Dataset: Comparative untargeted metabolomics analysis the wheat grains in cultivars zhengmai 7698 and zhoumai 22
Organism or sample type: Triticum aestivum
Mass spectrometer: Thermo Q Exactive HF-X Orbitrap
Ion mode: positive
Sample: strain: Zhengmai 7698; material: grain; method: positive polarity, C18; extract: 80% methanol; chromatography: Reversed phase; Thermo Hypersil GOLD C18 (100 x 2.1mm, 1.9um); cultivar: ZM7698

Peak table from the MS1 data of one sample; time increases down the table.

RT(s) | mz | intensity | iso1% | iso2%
334 | 194.1154 | 1.1e7 | - | -
334 | 411.1055 | 8.5e6 | 20 | -
334 | 135.0441 | 6.4e6 | - | -
334 | 270.0951 | 4.8e6 | - | -
334 | 411.0901 | 4.7e6 | - | -
334 | 155.1068 | 3.3e6 | - | -
334 | 237.1100 | 1.7e7 | 13 | -
334 | 195.0657 | 1.5e7 | 11 | -
334 | 431.2629 | 1.1e7 | - | -
334 | 256.0794 | 6.2e6 | - | -
334 | 471.1267 | 4.7e6 | - | -
335 | 239.1258 | 7.9e6 | - | -
335 | 356.1162 | 6.6e6 | - | -
335 | 175.0392 | 5.5e6 | - | -
335 | 279.1205 | 5.0e6 | - | -
335 | 473.1996 | 1.5e7 | 23 | -
335 | 217.0837 | 8.8e6 | - | -
335 | 259.0943 | 6.1e6 | - | -
335 | 299.0866 | 3.4e6 | - | -
336 | 116.9862 | 2.2e7 | - | -
336 | 195.1021 | 1.6e7 | 12 | -
336 | 189.1276 | 7.7e6 | - | -
336 | 441.1160 | 6.9e6 | 20 | -
336 | 983.2793 | 6.0e6 | 43 | -
336 | 253.1412 | 3.4e6 | - | -
337 | 207.1382 | 1.1e7 | 13 | -
337 | 209.0813 | 1.0e7 | - | -
337 | 239.0892 | 9.9e6 | - | -
337 | 167.0706 | 8.7e6 | - | -
337 | 225.1488 | 6.0e6 | - | -
337 | 577.3202 | 4.9e6 | 35 | -
337 | 811.2790 | 4.7e6 | 44 | -
337 | 455.1317 | 3.7e6 | - | -
337 | 681.2158 | 3.7e6 | 38 | -
337 | 427.1369 | 3.6e6 | - | -
337 | 419.1338 | 3.3e6 | - | -
337 | 361.1471 | 8.9e6 | - | -
337 | 427.2307 | 7.1e6 | 24 | -
337 | 167.1042 | 5.1e6 | - | -
337 | 241.0684 | 4.2e6 | - | -
337 | 135.0805 | 4.1e6 | - | -
337 | 621.1944 | 3.9e6 | 34 | -
337 | 575.3039 | 3.8e6 | 26 | -
337 | 651.2050 | 3.8e6 | - | -
337 | 573.2881 | 3.4e6 | - | -
337 | 475.3256 | 3.2e6 | - | -
338 | 425.1208 | 1.4e7 | 22 | -
338 | 459.2569 | 9.5e6 | 23 | -
338 | 301.1072 | 7.9e6 | 20 | -
338 | 397.1262 | 5.0e6 | - | -
338 | 273.1310 | 4.8e6 | - | -
338 | 261.0370 | 3.3e6 | - | -
338 | 233.0811 | 1.1e7 | 14 | -
338 | 235.0943 | 8.5e6 | - | -
338 | 245.1150 | 6.2e6 | - | -
338 | 353.1362 | 4.0e6 | - | -
338 | 291.2432 | 3.9e6 | - | -
338 | 341.1573 | 3.5e6 | - | -
339 | 179.0705 | 1.1e7 | - | -
339 | 197.0785 | 8.6e6 | - | -
339 | 457.2412 | 7.5e6 | 21 | -
339 | 123.0806 | 4.2e6 | - | -
339 | 137.0598 | 3.9e6 | - | -
340 | 395.1102 | 1.2e7 | 24 | -
340 | 309.1673 | 7.3e6 | - | -
340 | 343.1363 | 5.0e6 | - | -
340 | 637.2259 | 4.4e6 | 36 | -
340 | 667.2363 | 4.1e6 | 34 | -
340 | 355.1176 | 4.1e6 | - | -
340 | 411.1998 | 1.3e7 | 24 | -
340 | 441.1524 | 1.1e7 | 26 | -
340 | 1244.8139 | 4.8e6 | 79 | -
340 | 647.3253 | 4.2e6 | 33 | -
340 | 393.1174 | 3.9e6 | - | -
340 | 250.1417 | 3.3e6 | - | -
341 | 289.0684 | 1.1e7 | - | -
341 | 429.1733 | 7.8e6 | 17 | -
341 | 161.0809 | 7.9e6 | - | -
341 | 129.0547 | 7.8e6 | - | -
341 | 665.2209 | 5.9e6 | 39 | -
341 | 485.1593 | 5.2e6 | - | -
341 | 241.1047 | 4.1e6 | - | -
341 | 209.1538 | 3.8e6 | - | -
342 | 169.1199 | 2.0e7 | 10 | -
342 | 285.1310 | 1.6e7 | 13 | -
342 | 389.1420 | 1.4e7 | 18 | -
342 | 359.1313 | 9.0e6 | - | -
342 | 179.1070 | 7.1e6 | - | -
342 | 227.1643 | 5.7e6 | - | -
342 | 133.1012 | 4.9e6 | - | -
342 | 453.1733 | 3.7e6 | - | -
342 | 249.1463 | 2.5e7 | 14 | -
342 | 561.3251 | 1.1e7 | 32 | -
342 | 497.1995 | 9.8e6 | 21 | -
342 | 269.1361 | 8.1e6 | - | -
342 | 327.0840 | 4.4e6 | - | -
342 | 146.0601 | 4.2e6 | - | -
342 | 635.2098 | 3.8e6 | - | -
342 | 191.1432 | 3.6e6 | - | -
343 | 241.1435 | 2.1e7 | 14 | -
343 | 301.1623 | 1.2e7 | 14 | -
343 | 275.0915 | 1.0e7 | 16 | -
343 | 225.1001 | 8.2e6 | - | -
343 | 479.1890 | 6.7e6 | 19 | -
343 | 323.1466 | 6.2e6 | 19 | -
343 | 297.0735 | 6.2e6 | - | -
343 | 307.1517 | 6.0e6 | - | -
343 | 305.0999 | 5.7e6 | - | -
343 | 409.0896 | 4.6e6 | - | -
343 | 311.1830 | 3.7e6 | - | -
343 | 287.0529 | 3.5e6 | - | -
344 | 443.2255 | 4.2e6 | - | -
344 | 311.1466 | 1.6e7 | 15 | -
344 | 393.1884 | 1.4e7 | 25 | -
344 | 116.1072 | 6.0e6 | - | -
344 | 240.1572 | 5.8e6 | - | -
344 | 275.1254 | 3.5e6 | - | -
344 | 265.1048 | 3.5e6 | - | -
345 | 289.1410 | 4.6e6 | - | -
345 | 163.0755 | 2.0e7 | 13 | -
345 | 195.0628 | 7.4e6 | - | -
345 | 185.0575 | 5.6e6 | - | -
345 | 383.2042 | 5.6e6 | 25 | -
345 | 321.1673 | 5.1e6 | - | -
345 | 323.1831 | 4.7e6 | - | -
345 | 325.1988 | 4.6e6 | - | -
346 | 557.2931 | 1.2e7 | 30 | -
346 | 955.4243 | 5.7e6 | - | -
346 | 439.2304 | 4.9e6 | - | -
346 | 1273.5635 | 4.8e6 | 242 | -
346 | 218.2116 | 4.0e6 | - | -
346 | 941.1686 | 3.9e6 | - | -
346 | 395.2048 | 3.3e6 | - | -
346 | 1280.8908 | 3.3e6 | 210 | -
346 | 241.0684 | 3.3e6 | - | -
347 | 961.4201 | 1.8e7 | 23 | -
347 | 955.9247 | 1.3e7 | 59 | -
347 | 961.1699 | 1.2e7 | 125 | -
347 | 321.1308 | 1.0e7 | 17 | -
347 | 961.9209 | 1.0e7 | - | -
347 | 947.1647 | 1.0e7 | 62 | -
347 | 955.6746 | 9.9e6 | 104 | -
347 | 941.6693 | 9.8e6 | 28 | -
347 | 946.9143 | 8.7e6 | 106 | -
347 | 233.1149 | 8.2e6 | - | -
347 | 960.9195 | 7.2e6 | - | -
347 | 941.4187 | 6.8e6 | 116 | -
347 | 942.1699 | 5.1e6 | - | -
347 | 946.6636 | 4.5e6 | - | -
347 | 1254.5555 | 4.1e6 | 218 | -
347 | 273.1673 | 5.6e6 | - | -
347 | 791.3674 | 4.2e6 | 39 | -
347 | 703.3511 | 3.9e6 | 35 | -
348 | 393.2246 | 1.1e7 | - | -
348 | 330.1312 | 9.4e6 | - | -
348 | 307.1882 | 6.1e6 | - | -
348 | 705.3667 | 5.5e6 | 39 | -
348 | 399.1626 | 8.9e6 | - | -
348 | 283.0917 | 8.4e6 | - | -
348 | 195.1382 | 6.9e6 | - | -
348 | 279.1568 | 6.0e6 | - | -
348 | 137.0961 | 5.4e6 | - | -
349 | 414.3366 | 5.6e6 | 33 | -
349 | 285.1074 | 4.7e6 | - | -
349 | 177.1275 | 4.6e6 | - | -
349 | 533.2562 | 3.9e6 | - | -
350 | 367.2091 | 2.0e7 | 19 | -
350 | 217.1436 | 8.6e6 | - | -
350 | 308.2220 | 6.7e6 | - | -
350 | 207.0992 | 4.2e6 | - | -
350 | 220.1309 | 3.8e6 | - | -
350 | 342.1159 | 2.4e7 | 15 | -
350 | 222.1466 | 2.2e7 | 12 | -
350 | 223.1305 | 2.2e7 | 12 | -
350 | 267.1204 | 1.5e7 | 13 | -
350 | 233.0763 | 9.2e6 | - | -
350 | 320.1340 | 6.3e6 | - | -
350 | 885.2423 | 6.3e6 | 44 | -
350 | 201.0887 | 5.5e6 | - | -
350 | 161.0961 | 5.2e6 | - | -
350 | 265.0697 | 5.1e6 | - | -
350 | 243.0883 | 4.7e6 | - | -
350 | 259.0855 | 4.6e6 | - | -
351 | 191.1041 | 6.1e6 | - | -
351 | 195.0992 | 1.2e7 | - | -
351 | 235.1305 | 1.0e7 | 13 | -
351 | 277.1411 | 5.3e6 | - | -
351 | 391.2089 | 5.2e6 | - | -
351 | 437.2147 | 4.3e6 | - | -
351 | 695.2310 | 4.3e6 | 35 | -
351 | 303.1567 | 4.1e6 | - | -
352 | 199.1305 | 1.8e7 | 9 | -
352 | 365.1935 | 1.1e7 | 21 | -
352 | 175.0966 | 5.4e6 | - | -
352 | 217.0813 | 3.8e6 | - | -
352 | 143.0703 | 3.3e6 | - | -
353 | 109.1015 | 9.5e6 | - | -
353 | 291.1567 | 6.3e6 | - | -
353 | 263.1731 | 4.5e6 | - | -
353 | 193.1198 | 4.2e6 | - | -
353 | 267.1567 | 7.6e6 | - | -
353 | 397.1837 | 4.9e6 | - | -
353 | 293.1360 | 4.6e6 | - | -
353 | 291.1202 | 4.6e6 | - | -
353 | 287.1253 | 4.3e6 | - | -
354 | 197.1148 | 1.1e7 | - | -
354 | 251.1620 | 3.8e6 | - | -
354 | 471.1628 | 9.6e6 | 27 | -
354 | 417.1542 | 9.1e6 | 24 | -
354 | 215.1254 | 8.8e6 | - | -
354 | 345.1309 | 4.2e6 | - | -
355 | 189.0374 | 6.3e6 | - | -
355 | 163.0605 | 6.0e6 | - | -
355 | 195.0657 | 5.5e6 | - | -
355 | 549.1942 | 3.7e6 | - | -
355 | 199.0941 | 3.5e6 | - | -
356 | 301.1046 | 2.4e7 | 15 | -
356 | 323.2580 | 1.4e7 | 21 | -
356 | 195.0869 | 9.8e6 | - | -
356 | 125.0962 | 8.2e6 | - | -
356 | 305.2475 | 1.6e7 | 25 | -
356 | 254.1727 | 9.7e6 | 19 | -
356 | 223.0941 | 7.4e6 | - | -
356 | 371.0470 | 6.0e6 | - | -
356 | 287.2369 | 4.0e6 | - | -
357 | 443.2616 | 1.7e7 | 26 | -
357 | 629.3141 | 1.7e7 | 31 | -
357 | 441.2460 | 1.0e7 | 23 | -
357 | 325.2737 | 6.5e6 | 29 | -
357 | 203.0528 | 5.7e6 | - | -
357 | 417.2697 | 3.5e6 | - | -
357 | 185.0574 | 1.0e7 | - | -
357 | 163.0755 | 8.2e6 | - | -
357 | 145.0647 | 4.6e6 | - | -
357 | 265.1888 | 3.7e6 | - | -
357 | 555.2774 | 3.4e6 | 32 | -
357 | 117.0701 | 3.3e6 | - | -
358 | 775.3716 | 1.5e7 | 42 | 20
358 | 773.3563 | 1.5e7 | 38 | -
358 | 224.1621 | 4.7e6 | - | -
358 | 237.1097 | 8.1e6 | - | -
358 | 421.2196 | 7.2e6 | 27 | -
358 | 331.2085 | 5.1e6 | - | -
358 | 467.2999 | 4.7e6 | 32 | -
358 | 387.1417 | 3.2e6 | - | -
359 | 237.1461 | 5.4e6 | - | -
359 | 295.1880 | 3.9e6 | - | -
360 | 541.2981 | 1.9e7 | 28 | -
360 | 689.3714 | 1.0e7 | 35 | 15
360 | 456.3469 | 4.9e6 | 35 | -
360 | 461.1781 | 3.2e6 | - | -
360 | 687.3559 | 9.9e6 | 37 | -
360 | 305.1723 | 8.9e6 | 18 | -
360 | 303.2318 | 5.5e6 | - | -
360 | 265.1796 | 3.9e6 | - | -
360 | 197.0574 | 3.5e6 | - | -
361 | 369.2247 | 9.1e6 | 20 | -
361 | 136.0215 | 4.7e6 | - | -
361 | 241.0293 | 4.0e6 | - | -
361 | 477.2094 | 3.7e6 | - | -
361 | 327.2141 | 3.6e6 | - | -
361 | 347.2304 | 3.6e6 | - | -
361 | 231.1355 | 3.2e6 | - | -
361 | 191.1042 | 1.0e7 | - | -
361 | 275.1617 | 9.1e6 | 18 | -
361 | 225.1097 | 7.0e6 | - | -
361 | 273.1460 | 3.6e6 | - | -
361 | 123.1170 | 3.3e6 | - | -
362 | 615.3348 | 2.6e7 | 33 | 6
363 | 613.3192 | 1.5e7 | 31 | -
363 | 557.3287 | 3.9e6 | 30 | -
363 | 331.1151 | 2.3e7 | 18 | -
363 | 331.0813 | 4.3e6 | - | -
364 | 325.1046 | 1.6e7 | 18 | -
364 | 281.1723 | 1.2e7 | 16 | -
364 | 337.2370 | 5.5e6 | - | -
364 | 393.1884 | 5.4e6 | - | -
364 | 341.0997 | 4.1e6 | - | -
364 | 365.2301 | 3.9e6 | - | -
364 | 243.1105 | 3.7e6 | - | -
364 | 291.2681 | 6.2e6 | 24 | -
364 | 369.1307 | 5.8e6 | - | -
364 | 627.2982 | 4.6e6 | 35 | -
364 | 759.3765 | 4.2e6 | 31 | -
364 | 293.1723 | 4.2e6 | - | -
364 | 417.2239 | 3.3e6 | - | -
365 | 347.1464 | 2.2e7 | 19 | -
365 | 389.1571 | 3.8e6 | - | -
366 | 315.1202 | 1.0e7 | 18 | -
366 | 757.3615 | 8.3e6 | 45 | -
366 | 442.3679 | 7.0e6 | 33 | -
366 | 267.1213 | 4.1e6 | - | -
366 | 252.1571 | 3.7e6 | - | -
366 | 195.0992 | 1.0e7 | - | -
366 | 352.2457 | 9.0e6 | 22 | -
366 | 231.0629 | 5.0e6 | - | -
366 | 139.1117 | 4.5e6 | - | -
366 | 351.1778 | 4.0e6 | - | -
367 | 349.1984 | 2.5e7 | 19 | -
367 | 358.2277 | 9.9e6 | 27 | -
367 | 403.2931 | 6.8e6 | - | -
367 | 523.2875 | 3.9e6 | 26 | -
367 | 377.2298 | 2.0e7 | 24 | -
367 | 236.0717 | 1.7e7 | 12 | -
367 | 381.3108 | 8.5e6 | 29 | -
367 | 214.0897 | 5.2e6 | - | -
367 | 319.2268 | 4.9e6 | - | -
367 | 429.2828 | 4.2e6 | - | -
368 | 347.1827 | 1.7e7 | 19 | -
368 | 237.1097 | 7.6e6 | - | -
368 | 214.1802 | 3.9e6 | - | -
368 | 247.0941 | 3.8e6 | - | -
368 | 201.0522 | 3.5e6 | - | -
369 | 339.1203 | 1.7e7 | 20 | -
369 | 391.2454 | 4.1e6 | - | -
369 | 307.2630 | 1.2e7 | 20 | -
369 | 280.0581 | 4.6e6 | - | -
369 | 399.1074 | 3.8e6 | - | -
369 | 419.2391 | 3.7e6 | - | -
370 | 181.1224 | 2.3e7 | 12 | -
370 | 246.2428 | 1.3e7 | 16 | -
370 | 423.2352 | 8.8e6 | 26 | -
370 | 671.3609 | 5.8e6 | 35 | -
370 | 419.2041 | 3.9e6 | - | -
370 | 201.0886 | 3.8e6 | - | -
370 | 279.2042 | 3.5e6 | - | -
370 | 238.1778 | 6.5e6 | - | -
370 | 151.0754 | 5.5e6 | - | -
370 | 389.2509 | 5.1e6 | 20 | -
370 | 329.1360 | 4.6e6 | - | -
370 | 290.2689 | 4.1e6 | - | -
371 | 257.1124 | 4.2e6 | - | -
371 | 391.1726 | 3.6e6 | - | -
371 | 135.1168 | 3.5e6 | - | -
372 | 235.1305 | 1.2e7 | 14 | -
372 | 195.1383 | 4.0e6 | - | -
372 | 427.2666 | 2.5e7 | 24 | -
372 | 405.2246 | 1.3e7 | 24 | -
372 | 372.2434 | 1.2e7 | 28 | -
372 | 403.2090 | 8.1e6 | 20 | -
372 | 847.3930 | 5.0e6 | 36 | -
372 | 361.1619 | 4.3e6 | - | -
373 | 209.1148 | 1.6e7 | 10 | -
373 | 177.0885 | 1.2e7 | - | -
373 | 155.1066 | 5.6e6 | - | -
373 | 109.1014 | 5.1e6 | - | -
373 | 277.1775 | 5.1e6 | - | -
373 | 373.1968 | 5.0e6 | - | -
373 | 423.3190 | 4.4e6 | 30 | -
373 | 369.2246 | 6.7e6 | - | -
373 | 339.2526 | 4.9e6 | 24 | -
373 | 348.2140 | 3.5e6 | - | -
374 | 239.1253 | 1.1e7 | 9 | -
374 | 341.1018 | 5.5e6 | 23 | -
374 | 558.2477 | 5.5e6 | 37 | -
374 | 526.2215 | 4.9e6 | 27 | -
374 | 455.2248 | 3.4e6 | - | -
374 | 250.1777 | 2.1e7 | - | -
374 | 270.1463 | 1.3e7 | 15 | -
374 | 248.1622 | 4.0e6 | - | -
375 | 183.1355 | 9.0e6 | - | -
375 | 437.2154 | 5.2e6 | - | -
375 | 117.0912 | 4.1e6 | - | -
375 | 539.2823 | 3.5e6 | - | -
376 | 325.2735 | 2.1e7 | 23 | -
376 | 445.2465 | 7.6e6 | 23 | -
376 | 425.2507 | 2.5e7 | 22 | -
376 | 289.2525 | 1.0e7 | 24 | -
376 | 301.1409 | 9.2e6 | 19 | -
376 | 761.3925 | 3.6e6 | 38 | -
376 | 385.2586 | 3.4e6 | - | -
377 | 341.2684 | 5.1e6 | 25 | -
377 | 255.1566 | 4.7e6 | - | -
377 | 323.2579 | 1.9e7 | 22 | -
377 | 397.2350 | 6.1e6 | - | -
377 | 401.1932 | 5.2e6 | - | -
377 | 306.2507 | 3.7e6 | - | -
377 | 371.2100 | 3.5e6 | - | -
378 | 279.2318 | 5.9e6 | - | -
378 | 549.3017 | 5.1e6 | 25 | -
378 | 469.3159 | 4.5e6 | 27 | -
378 | 227.1158 | 4.5e6 | - | -
379 | 266.1726 | 2.2e7 | 14 | -
379 | 144.1382 | 2.0e7 | 9 | -
379 | 149.0232 | 1.1e7 | - | -
379 | 163.0389 | 1.0e7 | - | -
379 | 305.1723 | 9.0e6 | 17 | -
379 | 467.2998 | 6.1e6 | 28 | -
379 | 181.0496 | 6.0e6 | - | -
379 | 166.1201 | 5.0e6 | - | -
379 | 233.1512 | 5.0e6 | - | -
379 | 297.1856 | 4.4e6 | - | -
379 | 409.2196 | 7.6e6 | 24 | -
379 | 547.2853 | 6.9e6 | 33 | -
379 | 226.1801 | 4.2e6 | - | -
379 | 193.1197 | 3.4e6 | - | -
380 | 251.1253 | 1.7e7 | 12 | -
380 | 345.1671 | 8.4e6 | 20 | -
380 | 385.2933 | 7.2e6 | 27 | -
380 | 411.2712 | 6.5e6 | 23 | -
